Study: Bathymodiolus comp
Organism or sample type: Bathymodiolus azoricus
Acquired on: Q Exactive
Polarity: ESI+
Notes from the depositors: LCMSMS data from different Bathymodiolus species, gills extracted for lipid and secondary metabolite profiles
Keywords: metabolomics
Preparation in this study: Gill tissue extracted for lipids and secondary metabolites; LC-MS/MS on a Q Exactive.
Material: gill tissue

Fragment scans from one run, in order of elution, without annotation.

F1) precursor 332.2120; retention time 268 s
strong (>30%): 98.9845 270.2698 332.2128
medium (5-30%): 176.9895 210.0561 228.0667 259.8782 260.8749 269.2668 286.8546 303.8674 304.8640
weak (<5%): 84.0812 100.9885 136.0616 201.0438 242.8649 268.2635 271.2721 322.8383

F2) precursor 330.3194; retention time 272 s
strong (>30%): 98.9846 268.2634 269.2667
medium (5-30%): 302.8671
weak (<5%): 174.9923 176.9892 258.8770 270.2699 330.3182

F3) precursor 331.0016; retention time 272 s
strong (>30%): 98.9845 269.2666
medium (5-30%): 176.9891 258.8770 268.2632 270.2696 302.8669
weak (<5%): 100.9886 174.9920 284.8557

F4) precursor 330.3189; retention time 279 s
strong (>30%): 98.9846 268.2633 269.2666
weak (<5%): 176.9891 258.8770 270.2699 302.8669 330.3185

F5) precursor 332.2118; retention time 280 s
strong (>30%): 98.9846 270.2697 332.2127
medium (5-30%): 67.0515 176.9889 210.0561 228.0671 259.8777 260.8752 268.2629 269.2668 271.2735 286.8536 303.8668 304.8643
weak (<5%): 70.0656 84.0813 100.9888 101.0172 130.0501 136.0619 163.9404 201.0439 242.8640 322.8371

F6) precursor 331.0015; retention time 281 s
strong (>30%): 98.9846 269.2667
medium (5-30%): 176.9890 258.8771 268.2634 270.2700 302.8670
weak (<5%): 174.9921

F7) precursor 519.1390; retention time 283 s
strong (>30%): 91.0578 167.0553 299.0614 344.9761
medium (5-30%): 66.9796 149.0450 239.0963 281.0511 300.0621 359.0283
weak (<5%): 59.0609 70.0657 73.0473 86.0969 113.0898 225.0429 267.0775 303.6725 311.1089 415.0371 492.0917

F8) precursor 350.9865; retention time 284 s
strong (>30%): 101.0600 274.9789 350.9870
medium (5-30%): 59.0500 139.0154 196.9741 198.9717 272.9818 274.8723 290.2453
weak (<5%): 57.0709 67.0548 84.0813 86.0968 95.0861 212.8706 215.0227 226.9037 270.8769 273.9853 275.0076 333.1068

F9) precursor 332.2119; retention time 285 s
strong (>30%): 98.9846 270.2698 332.2126
medium (5-30%): 176.9888 210.0563 228.0667 259.8779 260.8748 268.2628 269.2667 271.2731 286.8551 303.8668 304.8645
weak (<5%): 84.0449 100.9889 136.0616 242.8642 261.8564

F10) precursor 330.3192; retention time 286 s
strong (>30%): 98.9846 268.2633 269.2666
weak (<5%): 176.9891 258.8772 270.2700 302.8666 330.3190

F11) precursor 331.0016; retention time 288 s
strong (>30%): 98.9846 269.2667
medium (5-30%): 258.8771 268.2633 270.2700 302.8668
weak (<5%): 174.9919 176.9891

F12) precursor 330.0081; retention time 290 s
strong (>30%): 268.2633
medium (5-30%): 98.9846 269.2666

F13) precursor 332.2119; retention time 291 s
strong (>30%): 98.9846 270.2698 332.2129
medium (5-30%): 176.9890 210.0562 228.0667 259.8784 260.8748 268.2628 269.2667 271.2724 286.8535 303.8651 304.8645
weak (<5%): 84.0447 100.9887 129.1023 136.0613 242.8648 261.8560 322.8391

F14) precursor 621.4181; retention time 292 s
strong (>30%): 621.4189
weak (<5%): 51.0545 86.0972 287.1656 397.2258 448.0093

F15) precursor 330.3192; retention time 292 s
strong (>30%): 268.2634 269.2667
medium (5-30%): 98.9845
weak (<5%): 258.8773 270.2698 302.8672 330.3189

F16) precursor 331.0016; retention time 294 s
strong (>30%): 98.9845 269.2667
medium (5-30%): 268.2633 270.2698 302.8670
weak (<5%): 174.9923 176.9892 258.8772

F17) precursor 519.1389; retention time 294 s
strong (>30%): 91.0579 167.0554 299.0613 344.9756
medium (5-30%): 67.0779 73.0472 149.0448 239.0948 281.0516 300.0624 359.0284
weak (<5%): 50.9643 70.0656 72.0812 86.0967 140.1168 223.0633 388.1103 451.3755

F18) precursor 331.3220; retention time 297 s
strong (>30%): 98.9846 269.2667
medium (5-30%): 176.9890 258.8771 268.2633 270.2697 302.8669
weak (<5%): 100.9887 174.9920 210.0560 284.8556

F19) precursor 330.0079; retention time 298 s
strong (>30%): 268.2632
medium (5-30%): 98.9845 269.2666

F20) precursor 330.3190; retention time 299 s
strong (>30%): 268.2634 269.2667
medium (5-30%): 98.9846
weak (<5%): 176.9893 258.8772 270.2699 302.8667 330.3191

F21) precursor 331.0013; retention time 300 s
strong (>30%): 98.9846 269.2666
medium (5-30%): 258.8770 268.2633 270.2697 302.8666
weak (<5%): 174.9921 176.9892

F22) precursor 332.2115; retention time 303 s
strong (>30%): 98.9846 270.2699 332.2124
medium (5-30%): 176.9892 210.0565 228.0663 260.8748 268.2635 269.2665 271.2722 286.8541 303.8671 304.8643
weak (<5%): 100.9887 101.0171 136.0616 259.8773 261.8559

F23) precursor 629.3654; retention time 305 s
strong (>30%): 629.3658
medium (5-30%): 66.9782 301.1409
weak (<5%): 59.0499 63.0310 212.7834 351.0799 430.7748 611.3507

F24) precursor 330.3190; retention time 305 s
strong (>30%): 98.9845 268.2633 269.2666
weak (<5%): 176.9890 258.8773 270.2698 302.8668 330.3173

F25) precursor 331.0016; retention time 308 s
strong (>30%): 98.9846 269.2667
medium (5-30%): 268.2634 270.2698 302.8670
weak (<5%): 174.9922 176.9892 258.8772

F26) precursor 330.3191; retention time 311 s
strong (>30%): 268.2633 269.2666
medium (5-30%): 98.9845
weak (<5%): 270.2698 302.8666 330.3192

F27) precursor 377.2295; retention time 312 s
strong (>30%): 377.2304
medium (5-30%): 86.0969 129.1024 359.2185
weak (<5%): 63.9089 65.9808 70.0657 84.0449 84.0810 127.0327 148.0605 163.9522 195.7661 206.8646 215.1403 226.9111 264.9237

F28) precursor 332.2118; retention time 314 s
strong (>30%): 98.9846 270.2697 332.2126
medium (5-30%): 176.9892 210.0561 228.0668 259.8790 260.8752 268.2640 269.2664 271.2728 286.8539 303.8677 304.8643
weak (<5%): 100.9887 101.0172 136.0614 261.8555 322.8372

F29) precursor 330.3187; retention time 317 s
strong (>30%): 268.2633 269.2666
medium (5-30%): 98.9846
weak (<5%): 176.9894 258.8774 270.2700 302.8667 330.3192

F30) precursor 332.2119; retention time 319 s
strong (>30%): 98.9846 270.2697 332.2124
medium (5-30%): 176.9890 210.0564 228.0669 260.8744 268.2634 269.2669 271.2728 286.8545 303.8659 304.8644
weak (<5%): 100.9889 242.8644 259.8776 322.8376

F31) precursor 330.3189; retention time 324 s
strong (>30%): 268.2634 269.2666
medium (5-30%): 98.9846
weak (<5%): 270.2699 302.8670 330.3196

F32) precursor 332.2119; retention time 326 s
strong (>30%): 98.9845 270.2698 332.2125
medium (5-30%): 176.9892 210.0560 228.0666 259.8789 260.8748 268.2635 269.2668 271.2730 286.8542 303.8680 304.8642
weak (<5%): 100.9888 136.0615

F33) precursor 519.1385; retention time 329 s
strong (>30%): 167.0553 299.0616
medium (5-30%): 91.0577 149.0449 281.0510 300.0616 344.9771 359.0267
weak (<5%): 56.9533 74.9694 119.0864 223.0655 225.0441 239.0962 254.9697 393.0885 415.0344 447.2969

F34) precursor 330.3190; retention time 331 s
strong (>30%): 268.2633 269.2666
medium (5-30%): 98.9846
weak (<5%): 270.2693 302.8665

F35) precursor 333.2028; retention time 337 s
strong (>30%): 98.9846 260.8748 304.8648 333.2067
medium (5-30%): 67.0559 100.9888 101.0173 176.9893 242.8645 256.1308 261.8764 269.2674 270.2703 271.2727 272.2215 286.8542 305.8650 315.1922 322.8385
weak (<5%): 84.0448 84.0816 130.0499 180.8647 196.1099 208.9267 211.0589 248.1014 304.9002

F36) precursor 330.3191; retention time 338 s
strong (>30%): 268.2634 269.2666
medium (5-30%): 98.9846
weak (<5%): 270.2697 302.8669 330.3192

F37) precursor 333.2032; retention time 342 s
strong (>30%): 98.9846 260.8743 304.8646 333.2049
medium (5-30%): 100.9886 101.0170 130.0497 176.9892 242.8636 256.1293 261.8760 269.2663 271.2725 286.8535 305.8655 315.1934 322.8378
weak (<5%): 84.0450 84.0812 136.0616 149.0233 180.8635 196.1082 260.8463 270.2700 272.2221

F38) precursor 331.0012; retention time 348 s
strong (>30%): 98.9845 269.2666
medium (5-30%): 268.2633 270.2698
weak (<5%): 174.9921 176.9889 258.8771 302.8667

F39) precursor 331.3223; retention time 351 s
strong (>30%): 98.9846 269.2667
medium (5-30%): 176.9891 258.8770 268.2634 270.2698 302.8669
weak (<5%): 174.9921 210.0563 284.8561

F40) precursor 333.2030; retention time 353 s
strong (>30%): 98.9846 260.8748 304.8647 333.2075
medium (5-30%): 100.9888 101.0170 176.9894 242.8638 256.1309 261.8764 270.2696 271.2728 286.8548 305.8659
weak (<5%): 84.0450 123.0553 130.0502 149.0232 180.8642 269.2670 272.2217 315.1938 322.8387
